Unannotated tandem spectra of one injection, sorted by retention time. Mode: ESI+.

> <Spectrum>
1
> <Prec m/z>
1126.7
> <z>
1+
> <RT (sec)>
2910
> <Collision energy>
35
#m/e	height [%]
995.9	3
996.7	5
997.7	7
1039.7	3
1040.7	4
1066.5	9
1067.6	81
1068.6	100
1097.7	3
1098.7	4
1107.6	18
1108.6	28

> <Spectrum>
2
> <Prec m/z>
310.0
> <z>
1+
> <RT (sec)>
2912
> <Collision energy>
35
#m/e	height [%]
175.1	3
177.0	6
180.2	3
201.9	10
204.0	19
208.1	6
209.1	6
210.2	3
211.2	3
225.0	2
240.0	3
244.1	29
245.2	7
246.1	59
247.0	9
267.9	54
282.0	100

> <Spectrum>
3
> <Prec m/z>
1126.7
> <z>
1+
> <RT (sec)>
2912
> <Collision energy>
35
#m/e	height [%]
995.8	2
996.6	6
997.6	5
1039.7	3
1040.6	3
1066.1	3
1067.6	100
1068.6	66
1097.7	3
1098.6	2
1107.7	23
1108.7	19

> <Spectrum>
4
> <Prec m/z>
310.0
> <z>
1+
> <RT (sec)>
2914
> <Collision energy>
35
#m/e	height [%]
175.1	3
176.9	7
180.1	2
202.0	9
204.1	19
208.1	5
209.1	6
210.1	3
211.2	3
225.0	2
240.0	2
244.1	30
245.2	8
246.1	56
247.1	8
267.9	55
282.0	100

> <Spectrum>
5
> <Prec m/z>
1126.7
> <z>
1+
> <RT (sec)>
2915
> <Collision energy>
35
#m/e	height [%]
995.8	2
996.6	6
997.6	5
1039.7	3
1040.6	3
1067.5	100
1068.6	81
1097.6	3
1098.7	3
1107.7	23
1108.7	23

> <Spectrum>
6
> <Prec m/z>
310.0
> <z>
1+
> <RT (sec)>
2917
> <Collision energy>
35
#m/e	height [%]
175.0	3
177.0	6
202.1	9
204.0	18
208.1	5
209.1	7
210.1	2
211.1	3
225.1	2
240.1	3
244.1	30
245.2	7
246.1	56
247.1	7
268.0	56
282.0	100

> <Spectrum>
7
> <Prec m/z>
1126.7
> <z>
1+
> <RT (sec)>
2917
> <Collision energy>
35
#m/e	height [%]
865.5	3
900.6	2
995.8	3
996.7	8
997.7	6
1039.6	4
1040.7	4
1065.9	3
1067.1	40
1067.7	100
1068.6	94
1097.6	5
1098.7	4
1107.7	29
1108.7	28

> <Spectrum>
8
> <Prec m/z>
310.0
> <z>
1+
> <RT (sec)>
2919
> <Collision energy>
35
#m/e	height [%]
175.0	3
177.1	5
180.1	2
202.0	9
204.0	19
208.1	5
209.1	6
210.1	3
211.0	3
225.0	2
240.1	3
244.1	29
245.2	8
246.1	56
247.1	9
268.0	54
282.0	100

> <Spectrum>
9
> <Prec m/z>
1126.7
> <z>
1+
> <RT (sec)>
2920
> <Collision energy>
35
#m/e	height [%]
995.7	2
996.6	7
997.7	5
1039.7	3
1040.7	3
1066.9	17
1067.7	100
1068.6	76
1097.6	4
1098.6	2
1107.6	25
1108.6	21

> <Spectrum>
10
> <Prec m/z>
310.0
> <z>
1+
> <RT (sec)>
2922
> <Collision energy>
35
#m/e	height [%]
175.0	3
177.0	5
180.1	2
202.0	10
204.0	19
208.1	4
209.1	7
210.1	3
211.1	3
225.0	2
240.0	3
244.1	30
245.2	7
246.1	59
247.2	8
267.9	52
282.0	100

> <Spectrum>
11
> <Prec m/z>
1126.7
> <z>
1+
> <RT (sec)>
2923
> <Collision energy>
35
#m/e	height [%]
865.5	2
995.6	2
996.6	8
997.6	6
1039.7	3
1040.6	3
1066.0	2
1066.9	15
1067.7	100
1068.6	83
1097.6	4
1098.7	3
1107.6	27
1108.6	24

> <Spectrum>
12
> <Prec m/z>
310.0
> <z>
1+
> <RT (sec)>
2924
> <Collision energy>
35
#m/e	height [%]
175.1	3
177.1	6
202.1	10
204.0	19
208.1	5
209.1	6
210.2	3
211.1	3
225.0	3
240.0	3
244.1	29
245.3	9
246.1	56
247.1	8
267.9	54
282.1	100

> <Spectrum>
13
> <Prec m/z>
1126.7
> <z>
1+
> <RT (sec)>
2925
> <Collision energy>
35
#m/e	height [%]
996.6	5
997.6	7
1039.8	3
1040.6	3
1064.7	2
1066.8	12
1067.7	60
1068.6	100
1097.6	2
1098.7	4
1107.1	2
1107.9	12
1108.7	29

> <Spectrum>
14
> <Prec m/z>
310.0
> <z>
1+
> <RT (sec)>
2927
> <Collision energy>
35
#m/e	height [%]
175.1	3
177.0	6
180.1	2
202.0	10
203.9	19
208.1	5
209.2	6
210.1	3
211.2	3
225.0	3
240.0	3
244.1	31
245.2	7
246.1	56
247.2	8
268.0	55
282.0	100

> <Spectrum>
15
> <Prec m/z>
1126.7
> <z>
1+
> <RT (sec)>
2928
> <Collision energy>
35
#m/e	height [%]
865.6	3
996.6	8
997.6	6
1039.6	4
1040.7	5
1067.1	34
1067.8	89
1068.7	100
1097.7	3
1098.7	5
1107.6	22
1108.7	31

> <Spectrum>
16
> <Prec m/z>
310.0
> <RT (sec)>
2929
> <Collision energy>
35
#m/e	height [%]
175.0	3
177.0	6
180.1	2
202.0	9
204.0	18
208.1	5
209.1	6
210.1	3
211.1	3
240.0	4
244.1	29
245.2	8
246.0	59
247.1	8
267.9	56
282.0	100

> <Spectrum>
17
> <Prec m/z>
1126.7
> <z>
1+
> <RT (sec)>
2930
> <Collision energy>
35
#m/e	height [%]
996.6	6
997.6	7
1039.6	3
1040.7	4
1066.7	13
1067.7	85
1068.6	100
1097.7	3
1098.7	4
1107.0	2
1107.7	17
1108.6	29

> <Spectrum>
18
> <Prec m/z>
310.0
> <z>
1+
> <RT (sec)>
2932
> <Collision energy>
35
#m/e	height [%]
175.1	3
177.1	5
180.0	3
202.1	9
204.0	21
208.1	6
209.1	6
210.3	3
211.2	3
225.0	2
240.0	3
244.1	29
245.2	8
246.1	58
247.1	9
267.9	55
282.0	100

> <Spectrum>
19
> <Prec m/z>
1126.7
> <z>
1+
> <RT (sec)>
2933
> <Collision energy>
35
#m/e	height [%]
865.6	2
996.6	7
997.7	6
1039.6	3
1040.6	4
1066.8	16
1067.7	88
1068.6	100
1097.6	3
1098.7	3
1107.6	21
1108.6	28

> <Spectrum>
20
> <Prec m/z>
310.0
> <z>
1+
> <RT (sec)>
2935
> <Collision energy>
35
#m/e	height [%]
174.9	3
177.0	5
180.1	2
202.0	9
204.0	16
208.1	5
209.1	6
210.1	3
211.1	3
225.1	3
240.1	2
244.0	29
245.2	8
246.1	54
247.1	8
267.9	54
282.0	100

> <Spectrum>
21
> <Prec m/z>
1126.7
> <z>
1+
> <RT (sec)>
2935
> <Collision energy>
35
#m/e	height [%]
865.5	3
996.6	6
997.6	7
1039.5	4
1040.6	4
1064.7	2
1066.5	11
1067.6	94
1068.6	100
1097.7	4
1098.6	3
1107.1	3
1107.7	22
1108.7	28

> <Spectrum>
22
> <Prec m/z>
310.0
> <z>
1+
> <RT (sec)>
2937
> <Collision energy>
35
#m/e	height [%]
175.1	3
177.0	5
202.0	9
204.0	19
208.1	5
209.1	7
210.1	3
211.1	4
225.0	2
240.0	3
244.1	29
245.1	7
246.0	61
247.1	8
267.9	56
282.0	100

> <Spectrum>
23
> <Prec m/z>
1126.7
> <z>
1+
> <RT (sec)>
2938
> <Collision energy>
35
#m/e	height [%]
865.6	2
996.6	4
997.7	6
1039.6	2
1040.6	3
1067.6	69
1068.6	100
1097.7	2
1098.7	3
1107.7	13
1108.6	28

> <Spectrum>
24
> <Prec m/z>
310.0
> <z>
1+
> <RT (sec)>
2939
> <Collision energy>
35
#m/e	height [%]
175.1	3
177.0	4
202.0	9
204.0	17
208.1	6
209.1	5
210.1	2
211.1	2
225.1	2
240.0	3
244.1	29
245.2	8
246.1	53
247.2	10
267.9	55
282.0	100

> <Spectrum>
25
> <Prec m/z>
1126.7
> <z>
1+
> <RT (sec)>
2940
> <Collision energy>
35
#m/e	height [%]
865.6	3
996.6	7
997.7	6
1039.7	4
1040.6	4
1066.9	16
1067.7	89
1068.6	100
1097.7	3
1098.7	3
1107.6	24
1108.6	26

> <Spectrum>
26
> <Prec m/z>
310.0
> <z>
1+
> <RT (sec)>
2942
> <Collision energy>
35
#m/e	height [%]
175.1	3
177.1	5
202.0	9
204.0	19
208.1	5
209.1	6
210.1	3
211.1	3
240.1	3
244.1	29
245.2	6
246.1	54
247.1	8
267.9	54
282.0	100

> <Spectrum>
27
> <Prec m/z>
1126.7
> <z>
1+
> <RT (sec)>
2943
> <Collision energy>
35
#m/e	height [%]
865.5	2
866.6	2
996.6	7
997.6	7
1039.6	2
1040.6	4
1064.7	2
1066.9	14
1067.8	83
1068.7	100
1097.6	2
1098.6	4
1107.6	16
1108.7	32

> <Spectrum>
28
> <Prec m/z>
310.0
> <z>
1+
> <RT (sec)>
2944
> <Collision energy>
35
#m/e	height [%]
175.1	3
177.0	6
180.1	2
202.0	10
204.0	18
208.0	5
209.1	6
210.1	3
211.2	3
225.0	2
240.0	4
244.1	27
245.1	6
246.0	57
247.0	6
267.9	53
282.0	100

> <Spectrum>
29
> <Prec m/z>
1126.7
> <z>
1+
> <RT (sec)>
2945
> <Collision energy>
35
#m/e	height [%]
995.8	2
996.6	6
997.7	4
1039.6	3
1040.6	2
1067.6	100
1068.6	56
1097.6	3
1098.7	3
1107.6	24
1108.6	16

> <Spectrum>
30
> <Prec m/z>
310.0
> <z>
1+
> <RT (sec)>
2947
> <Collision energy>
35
#m/e	height [%]
175.0	2
177.1	6
180.2	2
202.1	10
204.1	21
208.1	5
209.1	8
210.1	2
211.2	2
240.0	3
244.0	31
245.2	6
246.0	62
247.1	9
267.9	57
282.0	100

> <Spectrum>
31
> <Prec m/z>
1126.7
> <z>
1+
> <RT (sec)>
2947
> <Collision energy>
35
#m/e	height [%]
865.5	3
995.8	3
996.6	9
997.6	5
1039.7	4
1040.6	4
1065.8	3
1067.1	44
1067.7	100
1068.6	89
1097.6	4
1098.7	3
1107.7	32
1108.6	25

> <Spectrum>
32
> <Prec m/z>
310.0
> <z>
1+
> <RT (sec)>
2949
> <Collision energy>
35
#m/e	height [%]
175.1	3
177.1	5
180.1	2
202.0	9
204.0	17
208.1	4
209.1	6
210.1	2
211.1	3
225.0	2
240.0	3
244.0	28
245.2	8
246.1	56
247.2	8
267.9	54
282.0	100

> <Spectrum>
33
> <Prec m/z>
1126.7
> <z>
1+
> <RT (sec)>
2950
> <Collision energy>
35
#m/e	height [%]
996.6	5
997.6	7
1039.7	2
1040.6	3
1066.9	12
1067.6	65
1068.6	100
1097.8	3
1098.8	3
1107.6	15
1108.6	28

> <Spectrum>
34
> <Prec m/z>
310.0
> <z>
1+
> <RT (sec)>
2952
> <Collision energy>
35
#m/e	height [%]
175.1	3
177.1	6
180.1	3
202.0	10
204.0	19
208.1	4
209.1	7
210.1	3
211.1	3
225.0	3
239.9	3
244.1	29
245.2	7
246.1	60
247.1	9
267.9	56
282.0	100

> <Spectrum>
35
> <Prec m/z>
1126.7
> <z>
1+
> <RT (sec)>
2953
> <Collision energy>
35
#m/e	height [%]
865.5	2
996.6	6
997.6	6
1039.7	3
1040.6	4
1066.9	15
1067.7	84
1068.6	100
1097.7	3
1098.7	4
1107.6	22
1108.6	28

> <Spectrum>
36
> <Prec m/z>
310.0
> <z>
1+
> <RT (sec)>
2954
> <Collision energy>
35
#m/e	height [%]
175.1	3
177.0	7
180.0	2
202.0	9
204.0	20
208.1	5
209.2	7
210.2	2
211.1	3
240.0	3
244.1	32
245.2	8
246.1	57
247.1	9
268.0	57
282.1	100

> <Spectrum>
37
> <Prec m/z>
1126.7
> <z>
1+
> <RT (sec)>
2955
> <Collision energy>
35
#m/e	height [%]
865.6	3
996.7	7
997.6	5
1039.7	4
1040.6	3
1066.9	19
1067.7	100
1068.6	74
1097.7	4
1098.7	3
1107.6	27
1108.7	19

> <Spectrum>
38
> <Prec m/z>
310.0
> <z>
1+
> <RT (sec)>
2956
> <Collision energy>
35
#m/e	height [%]
175.1	2
177.0	5
180.2	3
202.0	9
204.0	17
208.1	5
209.1	6
210.1	3
211.1	2
225.0	3
239.9	3
244.0	28
245.2	7
246.1	55
247.1	6
267.9	53
282.0	100

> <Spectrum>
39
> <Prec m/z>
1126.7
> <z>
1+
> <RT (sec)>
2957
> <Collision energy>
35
#m/e	height [%]
866.6	2
900.6	2
995.8	2
996.6	7
997.7	7
1039.7	4
1040.7	3
1066.6	12
1067.6	98
1068.6	100
1097.7	4
1098.7	4
1107.7	24
1108.7	27

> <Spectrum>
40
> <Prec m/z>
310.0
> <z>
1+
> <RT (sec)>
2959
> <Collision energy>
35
#m/e	height [%]
175.1	3
177.0	6
180.2	3
202.1	10
204.1	19
208.1	5
209.1	6
210.1	3
211.1	3
225.0	3
240.1	4
244.0	29
245.2	7
246.1	62
247.1	8
268.0	58
282.0	100

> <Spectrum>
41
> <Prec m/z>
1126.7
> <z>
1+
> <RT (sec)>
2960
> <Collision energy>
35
#m/e	height [%]
995.9	2
996.7	7
997.7	5
1039.6	4
1040.6	3
1066.7	17
1067.7	100
1068.6	83
1097.6	3
1098.6	4
1107.7	25
1108.7	23

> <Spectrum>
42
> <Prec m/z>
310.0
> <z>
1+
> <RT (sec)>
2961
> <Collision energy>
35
#m/e	height [%]
175.0	3
177.0	5
180.1	2
202.0	9
204.1	20
208.1	5
209.1	6
210.1	3
211.1	3
244.1	30
245.3	5
246.1	56
247.0	9
268.0	53
282.0	100

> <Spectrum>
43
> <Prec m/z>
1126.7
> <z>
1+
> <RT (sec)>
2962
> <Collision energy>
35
#m/e	height [%]
865.5	2
995.8	2
996.7	6
997.7	7
1039.7	3
1040.6	4
1066.1	2
1066.9	14
1067.7	77
1068.6	100
1097.6	3
1098.7	4
1107.6	19
1108.6	30

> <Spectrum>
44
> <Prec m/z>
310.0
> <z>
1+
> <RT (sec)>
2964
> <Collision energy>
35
#m/e	height [%]
175.0	3
177.1	5
202.1	9
204.1	17
208.1	6
209.1	5
210.1	3
211.1	3
240.0	3
244.0	26
245.2	7
246.1	55
247.1	8
267.9	53
282.0	100

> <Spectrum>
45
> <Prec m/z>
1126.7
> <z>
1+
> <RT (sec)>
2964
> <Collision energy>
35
#m/e	height [%]
996.6	7
997.6	6
1039.7	3
1040.7	4
1066.7	13
1067.6	84
1068.6	100
1097.7	3
1098.6	4
1107.6	21
1108.6	27

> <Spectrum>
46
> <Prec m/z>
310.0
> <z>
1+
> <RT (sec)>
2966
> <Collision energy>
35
#m/e	height [%]
175.0	3
177.0	6
202.0	9
204.0	19
208.1	5
209.1	6
210.1	3
211.0	3
225.0	2
240.1	3
244.1	31
245.2	8
246.1	55
247.1	8
267.9	53
282.0	100

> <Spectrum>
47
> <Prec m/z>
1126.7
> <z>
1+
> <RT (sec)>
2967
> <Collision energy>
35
#m/e	height [%]
865.6	3
995.5	2
996.6	8
997.6	5
1039.6	4
1040.6	4
1066.8	16
1067.7	100
1068.6	92
1097.7	4
1098.7	3
1107.7	26
1108.7	26

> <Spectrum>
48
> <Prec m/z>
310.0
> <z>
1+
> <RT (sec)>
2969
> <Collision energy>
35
#m/e	height [%]
175.0	2
177.0	6
180.0	2
202.1	10
204.0	19
208.1	5
209.1	5
210.1	3
211.1	3
225.0	2
240.0	3
244.1	28
245.2	7
246.0	56
247.1	7
267.9	52
282.1	100

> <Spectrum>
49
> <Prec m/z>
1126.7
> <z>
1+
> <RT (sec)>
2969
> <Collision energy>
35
#m/e	height [%]
865.5	2
995.8	3
996.7	7
997.6	6
1039.7	3
1040.7	4
1066.8	16
1067.7	88
1068.6	100
1097.6	3
1098.6	4
1107.6	24
1108.7	26

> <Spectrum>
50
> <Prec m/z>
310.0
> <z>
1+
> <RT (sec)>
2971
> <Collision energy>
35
#m/e	height [%]
175.0	3
177.1	6
202.1	10
204.0	19
208.1	4
209.1	6
210.1	2
211.1	3
240.0	3
244.0	30
245.2	8
246.1	54
247.1	8
267.9	52
282.0	100

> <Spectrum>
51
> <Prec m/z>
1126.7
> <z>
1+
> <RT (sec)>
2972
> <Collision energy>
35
#m/e	height [%]
865.5	2
996.6	7
997.6	6
1039.7	4
1040.6	4
1066.8	19
1067.7	100
1068.6	99
1097.6	4
1098.7	3
1107.0	2
1107.8	26
1108.7	24

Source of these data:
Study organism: Hevea brasiliensis
Instrument: LTQ-FT (Thermo Fisher Scientific)
Sample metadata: isolate: KDRI2022_MSR1_SSP002; tissue: leaf; organism: Hevea brasiliensis
Project: Hevea brasiliensis leaf metabolite analysis
Repository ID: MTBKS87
